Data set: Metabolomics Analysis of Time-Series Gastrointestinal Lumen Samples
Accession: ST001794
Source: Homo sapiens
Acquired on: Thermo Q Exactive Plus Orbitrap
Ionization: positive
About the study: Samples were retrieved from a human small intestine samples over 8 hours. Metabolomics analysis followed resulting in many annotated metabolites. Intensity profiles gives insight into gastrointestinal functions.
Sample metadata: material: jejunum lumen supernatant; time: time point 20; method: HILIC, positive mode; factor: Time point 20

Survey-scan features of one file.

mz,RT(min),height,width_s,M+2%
309.1666,10.07,3.0e5,4,-
142.9390,10.07,2.5e5,3,-
342.0797,10.07,1.7e5,4,-
214.0329,10.08,7.0e5,5,-
214.1442,10.08,5.6e5,9,-
137.0640,10.08,2.1e5,5,-
77.0387,10.09,1.7e6,2,-
102.1281,10.10,1.9e6,3,-
163.1333,10.10,9.4e5,158,-
122.0967,10.11,7.8e5,3,-
102.1280,10.12,2.1e6,3,-
111.0098,10.12,5.7e5,4,-
265.0164,10.12,5.1e5,4,-
129.0204,10.12,4.7e5,4,-
242.0004,10.12,3.6e5,3,32
146.0303,10.12,2.2e5,4,-
82.5372,10.12,2.2e5,4,-
142.0041,10.12,2.0e5,14,-
82.0140,10.12,1.7e5,4,-
116.1073,10.13,7.7e5,10,-
152.0362,10.13,6.2e5,4,-
169.0462,10.13,5.4e5,4,-
140.1267,10.13,1.6e5,23,-
122.0967,10.14,7.3e5,17,-
88.1123,10.14,6.4e5,7,-
116.1073,10.17,7.5e5,8,-
196.1660,10.17,2.2e5,2,-
142.0042,10.18,2.0e5,17,-
231.1115,10.18,1.8e5,2,-
60.0447,10.19,7.2e5,14,-
214.1501,10.19,6.0e5,5,-
128.0196,10.20,1.2e6,6,-
214.0359,10.21,4.5e5,3,-
96.0810,10.21,3.3e5,98,-
74.1082,10.21,2.0e5,19,-
61.0400,10.22,3.2e5,21,-
214.0677,10.22,1.6e5,8,-
77.0387,10.23,1.9e6,12,-
75.1001,10.23,1.1e6,3,-
102.1280,10.24,2.1e6,12,-
88.1123,10.24,6.9e5,17,-
95.0493,10.25,6.2e5,1,-
95.0494,10.26,6.0e5,5,-
60.0447,10.26,6.4e5,2,-
111.0920,10.28,1.8e6,20,-
139.1234,10.28,1.2e6,47,-
118.0654,10.28,2.3e6,4,-
116.1073,10.28,7.0e5,2,-
214.1093,10.30,2.9e5,3,-
471.2196,10.30,2.6e5,3,-
116.1073,10.32,8.2e5,22,-
77.0387,10.33,1.7e6,2,-
214.0806,10.36,1.4e6,29,-
84.9599,10.36,9.4e5,9,-
141.9590,10.36,5.9e5,13,-
77.0387,10.36,1.9e6,4,-
75.0999,10.36,1.2e6,3,-
214.1449,10.36,5.8e5,8,-
134.1179,10.36,2.9e5,102,-
214.0355,10.38,5.4e5,4,-
125.9866,10.39,9.5e5,9,-
84.9599,10.40,1.6e6,4,-
118.0654,10.42,2.0e6,7,-
60.0447,10.43,7.7e5,15,-
118.0865,10.44,2.4e6,7,-
102.1280,10.44,2.1e6,8,-
214.1127,10.45,1.9e5,6,-
214.0677,10.46,2.1e5,8,-
255.9450,10.47,7.0e5,11,-
362.8872,10.47,1.9e5,7,-
344.8764,10.47,1.8e5,10,-
118.0654,10.48,2.4e6,5,-
143.9972,10.48,1.7e6,16,-
214.9179,10.48,6.8e5,15,-
273.9554,10.48,4.4e5,8,-
102.9705,10.48,2.8e5,15,-
385.9030,10.48,2.2e5,6,-
88.9528,10.48,1.7e5,17,-
129.9794,10.48,1.6e5,8,-
77.0387,10.50,1.9e6,6,-
300.9165,10.51,2.0e5,16,-
118.0654,10.52,2.2e6,5,-
122.0968,10.52,7.5e5,12,-
232.9290,10.52,4.8e5,15,-
282.9060,10.52,3.6e5,19,-
185.0240,10.52,3.4e5,14,-
296.9718,10.52,1.7e5,6,-
102.1280,10.52,2.2e6,4,-
83.0606,10.52,4.6e5,26,-
152.9476,10.52,2.0e5,31,-
75.1002,10.53,9.4e5,3,-
99.5314,10.53,1.7e5,10,-
78.0422,10.53,1.6e5,8,-
95.0494,10.55,7.1e5,19,-
214.0357,10.55,5.5e5,6,-
142.0042,10.57,2.1e5,11,-
88.1123,10.60,6.7e5,9,-
100.1123,10.60,4.8e5,157,-
60.0448,10.62,7.9e5,6,-
214.0711,10.62,3.0e5,8,-
77.0387,10.63,1.9e6,3,-
141.9590,10.63,1.2e6,16,-
271.9172,10.63,2.5e5,43,-
163.1333,10.64,9.6e5,35,-
60.0447,10.64,7.9e5,6,-
214.1449,10.65,6.2e5,12,-
77.0387,10.66,1.8e6,3,-
88.1123,10.67,6.2e5,4,-
214.0677,10.67,2.0e5,11,-
144.9826,10.68,8.0e5,60,-
122.0967,10.68,7.1e5,6,-
61.0400,10.68,3.7e5,27,-
111.0920,10.68,1.6e6,14,-
101.0793,10.69,4.9e5,40,-
77.0387,10.70,1.9e6,3,-
102.1280,10.71,2.1e6,11,-
88.1123,10.71,6.3e5,3,-
75.1000,10.71,1.0e6,7,-
79.0214,10.72,4.6e5,39,-
214.1127,10.72,1.7e5,14,-
214.0336,10.73,7.5e5,17,-
142.0042,10.74,2.3e5,20,-
75.1000,10.74,1.0e6,3,-
78.0422,10.74,1.7e5,9,-
61.0400,10.76,3.9e5,6,-
214.0303,10.77,6.7e5,16,-
95.0494,10.78,7.1e5,10,-
220.9350,10.78,1.6e5,34,-
88.1123,10.78,6.7e5,3,-
141.9590,10.80,1.3e6,9,-
111.0920,10.81,1.5e6,8,-
88.1123,10.82,6.7e5,4,-
118.0654,10.83,2.2e6,13,-
60.0448,10.84,7.9e5,4,-
118.0654,10.84,2.0e6,3,-
74.0850,10.84,1.8e5,12,-
141.9590,10.85,1.3e6,5,-
77.0387,10.86,2.0e6,2,-
75.1002,10.87,1.0e6,3,-
102.1281,10.87,1.9e6,2,-
88.1123,10.87,6.5e5,6,-
122.0968,10.89,6.7e5,6,-
77.0387,10.91,1.9e6,6,-
214.0301,10.91,5.4e5,5,-
91.0949,10.91,2.6e5,37,-
78.0422,10.93,1.6e5,5,-
122.0967,10.93,6.1e5,2,-
151.0970,10.94,1.7e5,10,-
118.0654,10.96,2.0e6,7,-
60.0448,10.96,8.6e5,11,-
83.0606,10.97,3.8e5,82,-
102.1280,10.98,1.9e6,11,-
111.0920,10.98,1.4e6,8,-
77.0387,11.00,1.9e6,6,-
122.0968,11.01,6.0e5,4,-
213.2287,11.01,1.7e5,3,-
298.8784,11.01,1.6e5,25,-
214.0337,11.02,7.4e5,11,-
214.1503,11.02,5.7e5,10,-
78.0422,11.03,1.6e5,6,-
141.9590,11.03,1.4e6,11,-
125.9866,11.04,2.0e6,5,-
139.1234,11.04,1.0e6,5,-
122.0968,11.05,6.5e5,7,-
214.0365,11.05,4.0e5,7,-
142.0042,11.05,2.4e5,10,-
75.1000,11.07,9.7e5,3,-
88.1123,11.07,6.4e5,5,-
84.9599,11.09,2.3e6,4,-
214.1445,11.09,5.4e5,2,-
139.1234,11.11,9.9e5,8,-
84.9599,11.12,2.3e6,8,-
77.0387,11.12,1.9e6,4,-
111.0920,11.12,1.3e6,2,-
139.9637,11.12,1.6e5,3,-
122.0968,11.14,6.7e5,7,-
105.0451,11.14,2.7e5,125,-
77.0387,11.15,1.9e6,5,-
118.0865,11.16,2.4e6,2,-
214.0306,11.17,6.2e5,5,-
118.0654,11.17,2.0e6,11,-
79.0214,11.17,3.6e5,4,-
125.9866,11.18,1.7e6,4,-
102.1280,11.19,2.0e6,7,-
111.0920,11.19,1.3e6,4,-
88.1123,11.19,7.0e5,7,-
115.1233,11.19,6.2e5,28,-
77.0375,11.19,1.9e5,9,-
139.1234,11.21,1.1e6,6,-
142.0040,11.21,2.0e5,5,-
214.1023,11.22,1.2e6,241,-
214.1440,11.22,4.3e5,8,-
214.1163,11.22,2.3e5,3,-
84.9599,11.23,1.8e6,2,-
60.0448,11.23,8.4e5,2,-
95.0494,11.23,8.0e5,37,-
214.1127,11.24,1.9e5,6,-
122.0968,11.26,5.5e5,2,-
75.1000,11.27,1.1e6,3,-
88.1123,11.28,6.6e5,4,-
